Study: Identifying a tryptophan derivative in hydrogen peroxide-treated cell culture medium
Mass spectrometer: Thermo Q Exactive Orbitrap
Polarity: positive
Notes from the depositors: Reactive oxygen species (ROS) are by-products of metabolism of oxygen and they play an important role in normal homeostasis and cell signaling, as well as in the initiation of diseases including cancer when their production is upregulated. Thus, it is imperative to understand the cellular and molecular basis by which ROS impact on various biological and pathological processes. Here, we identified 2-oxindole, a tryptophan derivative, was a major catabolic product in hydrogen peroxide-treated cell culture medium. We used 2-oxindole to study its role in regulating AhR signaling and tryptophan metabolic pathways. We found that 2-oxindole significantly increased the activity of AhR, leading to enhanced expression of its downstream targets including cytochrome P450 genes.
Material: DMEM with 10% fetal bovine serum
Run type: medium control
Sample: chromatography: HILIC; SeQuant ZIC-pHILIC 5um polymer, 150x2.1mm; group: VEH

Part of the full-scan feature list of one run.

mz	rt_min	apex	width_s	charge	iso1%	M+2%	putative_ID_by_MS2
118.0774	9.13	1.6e7	16	-	-	-
74.0791	9.13	8.1e6	16	-	-	-
75.0761	9.13	4.1e6	16	-	-	-
70.0657	9.13	2.6e6	16	-	-	-
72.0724	9.13	2.6e6	15	1	12	5
71.0691	9.13	1.0e6	15	-	-	-
244.0935	9.16	4.6e5	18	1	8	-
116.0935	9.18	9.1e5	20	-	-	-
121.0635	9.20	1.9e6	7	1	3	-
121.1117	9.20	1.3e6	7	-	-	-
122.0600	9.20	1.0e6	7	-	-	-
119.0575	9.20	6.1e5	8	1	12	5
122.1090	9.23	9.4e5	16	-	-	-
121.0628	9.25	1.2e6	7	-	-	-
182.0352	9.30	3.8e5	14	-	-	-
123.0440	9.37	3.0e6	14	1	5	-
130.0675	9.37	7.5e5	13	-	-	-
226.0442	9.37	5.6e5	21	-	-	-
182.0807	9.40	5.4e7	15	1	10	-	C9H12NO3+
192.1078	9.40	2.2e7	15	1	0	-
198.0884	9.40	2.0e7	11	1	5	-
165.0542	9.40	8.2e6	14	1	7	-
136.0754	9.40	7.9e6	15	1	6	-	C8H10NO+
174.0845	9.40	2.7e6	15	-	-	-
145.0993	9.40	2.5e6	15	-	-	-
119.0493	9.40	1.4e6	14	1	6	-
191.1046	9.40	1.3e6	14	-	-	-
147.0437	9.40	1.2e6	14	1	6	-
100.1124	9.40	1.1e6	11	1	4	-
83.0609	9.40	1.0e6	117	-	-	-
91.0547	9.40	9.5e5	14	1	5	-
276.0653	9.40	7.0e5	11	1	7	3
204.0626	9.40	6.6e5	16	1	7	-
95.0496	9.40	5.3e5	15	1	5	-
214.0901	9.44	8.1e5	20	1	5	-
182.0357	9.44	5.0e5	15	1	6	-
178.1085	9.53	8.9e5	12	1	2	-
173.0918	9.53	4.1e5	12	1	12	11
162.1121	9.55	6.9e6	15	1	7	-	C7H16NO3+
146.1173	9.62	2.5e6	15	1	5	-
247.0571	9.71	1.4e6	10	1	5	1
269.0388	9.71	3.6e5	8	1	6	-
385.1277	9.73	1.4e6	12	1	12	4
166.0528	9.83	5.3e7	12	1	6	5	Methionine sulfoxide, C5H11NO3S [M+H]+
149.0264	9.83	3.2e6	12	1	3	3	C5H9O3S+
204.0086	9.83	6.4e5	11	1	4	4
102.0553	9.83	4.6e5	12	-	-	-
74.0243	9.83	4.1e5	12	-	-	-
210.0166	9.83	4.0e5	14	1	5	-
188.0347	9.85	8.6e6	12	1	4	3
172.0666	9.85	1.4e6	12	-	-	-
166.0921	9.87	5.5e5	8	1	5	5
166.0146	9.87	5.4e5	5	-	-	-
143.0450	9.91	7.5e5	11	1	2	-
166.0135	9.91	3.7e5	5	-	-	-
139.0177	9.96	7.0e5	50	-	-	-
123.0404	9.96	5.5e5	53	1	9	3
104.0709	9.98	1.5e6	52	-	-	-
147.0221	10.10	8.5e5	13	1	2	3
205.0679	10.10	8.4e5	8	1	4	-
282.1175	10.10	4.1e5	13	1	8	-
168.0765	10.13	7.2e5	9	1	4	-
199.1801	10.17	7.4e5	25	-	-	-
310.1123	10.21	4.9e5	11	1	9	5
213.0978	10.31	8.2e5	16	-	-	-
185.1644	10.43	4.5e6	20	1	10	-	C10H21N2O+
338.0491	10.43	1.0e6	17	-	-	-
336.0521	10.43	4.7e5	17	-	-	-
717.0592	10.46	1.9e6	16	1	5	40
340.0462	10.46	8.1e5	17	-	-	-
181.0372	10.46	4.7e5	17	-	-	-
553.0572	10.46	4.5e5	13	-	-	-
707.0742	10.46	4.1e5	16	-	-	-
446.0524	10.46	3.9e5	14	1	16	65
554.0557	10.46	3.9e5	13	1	56	36
713.0652	10.48	4.5e6	14	1	9	79
711.0683	10.48	3.7e6	14	1	9	-
709.0713	10.48	1.7e6	16	1	9	-
179.0402	10.48	1.6e6	16	-	-	-
177.0432	10.48	1.5e6	16	-	-	-
552.0587	10.48	4.8e5	16	-	-	-
124.9996	10.51	3.8e5	5	-	-	-
122.0811	10.54	7.2e6	11	1	2	1
348.0691	10.54	2.9e6	15	1	10	-
440.0598	10.57	6.8e5	13	1	10	21
113.1075	10.59	6.2e5	17	-	-	-
212.1752	10.59	5.8e5	20	-	-	-
336.0861	10.62	5.7e6	15	1	5	3
523.1973	10.62	6.3e5	8	-	-	-
257.9580	10.62	5.5e5	10	-	-	-
258.1091	10.65	9.6e8	15	1	9	1
515.2114	10.65	1.9e7	9	1	15	3	C16H41N2O12P2+
104.1072	10.65	1.2e7	14	1	4	-
184.0729	10.65	3.8e6	14	1	5	-	C5H15NO4P+
361.0861	10.65	1.8e6	17	-	-	-
124.9997	10.65	1.5e6	10	-	-	-
257.8822	10.65	1.2e6	10	-	-	-
98.9845	10.65	4.5e5	14	-	-	-
305.0835	10.65	4.4e5	12	-	-	-
397.6450	10.65	4.1e5	12	-	-	-
303.5224	10.65	3.7e5	14	-	-	-
262.1018	10.68	1.1e7	10	-	-	-
362.0824	10.68	9.5e6	17	1	6	2
258.1854	10.68	7.9e6	9	1	10	-
284.1054	10.68	5.0e6	14	1	6	-
537.1933	10.68	2.8e6	12	1	19	-
261.6036	10.68	2.3e6	10	-	-	-
258.3346	10.68	1.7e6	7	-	-	-
262.6035	10.68	1.5e6	10	-	-	-
283.1091	10.68	1.2e6	12	-	-	-
385.1527	10.68	7.4e5	10	-	-	-
132.0657	10.68	7.1e5	7	-	-	-
526.1959	10.68	7.1e5	10	2	61	-
120.0422	10.68	7.0e5	12	-	-	-
269.0939	10.68	6.7e5	15	2	41	-
277.0826	10.68	5.1e5	12	2	30	-
86.0969	10.68	4.9e5	14	-	-	-
257.6080	10.68	4.5e5	12	-	-	-
794.2944	10.68	4.1e5	9	-	-	-
405.6336	10.68	3.8e5	10	-	-	-
258.0344	10.71	7.8e6	15	1	8	-
170.0572	10.71	7.1e5	17	-	-	-
170.1647	10.71	5.9e5	19	1	11	-
102.1280	10.71	4.7e5	14	-	-	-
120.0655	10.74	8.8e7	12	1	4	-
102.0552	10.74	1.3e7	12	1	3	-
74.0606	10.74	8.1e6	12	1	2	-
132.0487	10.74	3.3e6	7	1	5	-
664.1145	10.74	2.2e6	15	1	23	6
389.1781	10.74	1.7e6	10	1	15	-
100.5641	10.74	4.0e5	7	-	-	-
280.0910	10.76	1.2e7	12	1	6	-
125.0759	10.76	4.7e6	12	-	-	-
132.1036	10.76	3.8e6	7	1	6	-
332.5605	10.76	2.0e6	17	2	26	-
296.0648	10.76	1.0e6	12	-	-	-
120.0892	10.76	9.5e5	14	-	-	-
258.0376	10.76	7.3e5	5	-	-	-
107.0656	10.76	5.2e5	12	-	-	-
132.0764	10.79	3.7e8	11	1	5	-
133.0736	10.79	3.5e6	11	-	-	-
123.0553	10.79	3.7e5	20	-	-	-
132.0492	10.82	2.8e6	7	1	6	-
114.0663	10.82	1.1e6	11	-	-	-
90.0705	10.82	4.8e5	7	-	-	-
263.1452	10.82	4.4e5	8	-	-	-
132.1588	10.82	3.6e5	15	-	-	-
132.0487	10.85	3.8e6	11	-	-	-
131.9936	10.85	4.9e5	13	-	-	-
234.0761	10.87	4.2e5	24	-	-	-
134.0822	10.89	1.8e7	12	1	0	-
132.1030	10.89	1.1e6	6	-	-	-
87.0743	10.89	1.1e6	10	-	-	-
90.0399	10.89	1.0e6	10	1	4	-
149.0230	10.89	4.3e5	12	-	-	-
90.0554	10.92	6.7e7	12	1	0	1
94.0624	10.92	6.7e6	12	-	-	-
91.0587	10.92	2.8e6	12	1	8	4
93.0654	10.92	2.3e6	10	-	-	-
132.0494	10.92	1.5e6	10	-	-	-
165.0487	10.92	4.1e5	14	-	-	-
212.0943	10.95	1.2e7	36	1	5	-
90.0396	10.95	6.7e5	6	1	6	-
156.0763	10.97	4.4e7	17	1	7	-	histidine, C6H9N3O2 [M+H]+
165.0875	10.97	4.1e7	17	-	-	-
110.0714	10.97	5.8e6	15	1	4	-	C5H8N3+
118.0792	10.97	5.1e6	15	-	-	-
203.0519	10.97	1.0e6	11	-	-	-
164.0906	10.97	5.0e5	14	-	-	-
164.0844	10.99	1.6e6	14	-	-	-
178.0581	10.99	9.5e5	11	1	5	-
187.0693	10.99	7.7e5	13	-	-	-
90.0706	10.99	4.9e5	8	1	8	-
171.1123	10.99	4.2e5	41	-	-	-
144.9819	11.03	2.0e6	28	-	-	-
90.0917	11.03	1.1e6	11	1	4	-
110.0273	11.05	1.3e6	6	-	-	-
137.0706	11.05	5.3e5	6	-	-	-
335.0885	11.08	5.8e5	11	-	-	-
190.0483	11.08	4.4e5	12	-	-	-
174.0747	11.11	9.1e6	12	-	-	-
313.1066	11.11	3.7e6	13	1	5	4
311.0999	11.11	1.0e6	13	1	19	-
146.0922	11.13	4.0e6	13	1	3	-
110.0272	11.13	1.7e6	8	-	-	-
325.1598	11.13	6.0e5	10	-	-	-
308.0898	11.13	5.3e5	13	-	-	-
152.1262	11.16	4.7e6	6	-	-	-
152.0580	11.16	4.3e6	13	-	-	-
135.0943	11.16	2.7e6	10	-	-	-
88.0431	11.16	8.0e5	8	-	-	-
88.0730	11.16	7.3e5	11	-	-	-
152.0927	11.18	4.7e8	16	1	0	1
135.0663	11.18	2.4e8	16	1	0	1
88.0582	11.18	5.2e7	17	-	-	-
151.0897	11.18	1.7e7	16	-	-	-
148.0732	11.18	1.7e7	14	1	3	-
176.0927	11.18	1.0e7	16	1	1	-
134.0632	11.18	8.9e6	14	-	-	-
131.0468	11.18	7.3e6	14	1	3	-
